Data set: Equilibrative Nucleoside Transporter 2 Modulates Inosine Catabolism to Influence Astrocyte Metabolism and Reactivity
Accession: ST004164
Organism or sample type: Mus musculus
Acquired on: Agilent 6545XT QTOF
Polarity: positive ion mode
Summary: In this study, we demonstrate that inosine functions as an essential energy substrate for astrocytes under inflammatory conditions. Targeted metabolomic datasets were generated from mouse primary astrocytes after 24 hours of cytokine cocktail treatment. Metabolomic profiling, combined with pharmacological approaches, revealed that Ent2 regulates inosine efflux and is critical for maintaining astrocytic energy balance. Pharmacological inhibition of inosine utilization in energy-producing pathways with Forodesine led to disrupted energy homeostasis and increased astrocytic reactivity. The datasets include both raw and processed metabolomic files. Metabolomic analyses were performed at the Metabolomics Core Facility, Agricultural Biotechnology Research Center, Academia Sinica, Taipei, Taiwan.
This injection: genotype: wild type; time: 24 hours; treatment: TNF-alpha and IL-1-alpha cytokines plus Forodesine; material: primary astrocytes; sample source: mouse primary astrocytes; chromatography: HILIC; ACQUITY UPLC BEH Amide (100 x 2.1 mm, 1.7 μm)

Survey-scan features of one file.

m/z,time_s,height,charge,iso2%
212.851,316,4.7e2,-,-
142.142,316,4.2e2,-,-
59.060,317,5.2e2,-,-
156.149,317,6.8e2,-,-
138.066,317,6.4e2,-,-
144.927,317,6.2e2,-,-
227.186,318,3.0e2,-,-
128.126,318,6.0e2,-,-
111.080,318,4.8e2,-,-
104.071,318,4.2e2,-,-
346.041,318,4.0e2,-,-
251.160,318,2.8e2,-,-
147.169,319,7.5e2,-,-
362.014,319,5.2e2,-,-
405.008,319,3.1e2,-,-
324.059,319,1.3e3,-,-
112.051,319,1.1e3,-,-
447.066,319,9.0e2,-,-
102.055,319,3.4e2,-,-
697.099,320,1.2e3,-,-
298.096,320,1.0e3,-,-
735.054,320,6.6e2,-,-
110.035,320,6.3e2,-,-
719.080,320,5.8e2,-,-
462.920,320,4.9e2,-,-
143.154,320,3.7e2,-,-
757.035,320,3.5e2,-,-
153.091,320,2.9e2,-,-
393.017,320,3.8e2,-,-
429.239,320,3.6e2,-,-
112.076,320,2.9e2,-,-
357.123,321,1.3e3,-,-
446.947,321,9.4e2,-,-
484.902,321,4.2e2,-,-
468.928,321,4.0e2,-,-
437.302,321,4.1e2,-,-
204.225,321,3.3e2,-,-
86.060,322,6.1e2,-,-
203.149,323,1.3e3,-,-
91.054,323,3.8e2,-,-
123.116,323,2.6e2,-,-
196.877,323,6.7e2,-,-
139.050,323,4.4e2,-,-
109.076,323,3.8e2,-,-
124.086,323,3.8e2,-,-
201.102,324,6.4e2,-,-
142.947,324,4.9e2,-,-
127.075,324,3.3e2,-,-
223.976,324,9.2e2,-,-
294.853,324,8.0e2,-,-
278.879,324,5.6e2,-,-
103.955,324,4.9e2,-,-
310.827,324,4.4e2,-,-
174.896,325,1.4e3,-,-
158.921,325,7.4e2,-,-
416.859,326,5.6e2,-,-
454.815,326,4.0e2,-,-
280.963,326,5.8e2,-,-
400.899,326,3.9e2,-,-
256.898,326,3.6e2,-,-
125.071,326,2.8e2,-,-
302.923,327,2.7e2,-,-
450.017,328,9.1e2,-,-
348.070,328,5.6e2,-,-
250.986,330,3.8e2,-,-
324.058,330,3.8e2,-,-
165.054,330,3.1e2,-,-
251.982,332,4.4e2,-,-
315.915,332,2.8e2,-,-
149.023,332,7.3e2,-,-
109.101,332,3.8e2,-,-
283.045,333,1.0e3,-,-
321.000,333,8.1e2,-,-
342.982,333,3.9e2,-,-
111.044,333,3.1e2,-,-
305.026,334,9.3e2,-,-
258.109,334,1.1e3,-,-
217.938,334,8.4e2,-,-
120.965,334,6.0e2,-,-
532.185,334,5.7e2,-,-
185.990,334,4.0e2,-,-
130.049,334,3.6e2,-,-
337.897,335,3.0e2,-,-
211.038,335,2.9e2,-,-
201.963,335,1.1e3,-,-
123.055,335,3.3e2,-,-
299.940,335,3.3e2,-,-
137.096,336,3.7e2,-,-
155.069,336,3.2e2,-,-
122.081,336,2.8e2,-,-
167.107,337,4.6e2,-,-
125.071,337,3.4e2,-,-
101.060,337,6.9e2,-,-
201.102,337,5.7e2,-,-
81.070,337,5.3e2,-,-
110.071,338,6.5e2,-,-
139.075,338,3.4e2,-,-
427.376,338,2.7e2,-,-
109.064,338,4.8e2,-,-
130.159,338,2.5e2,-,-
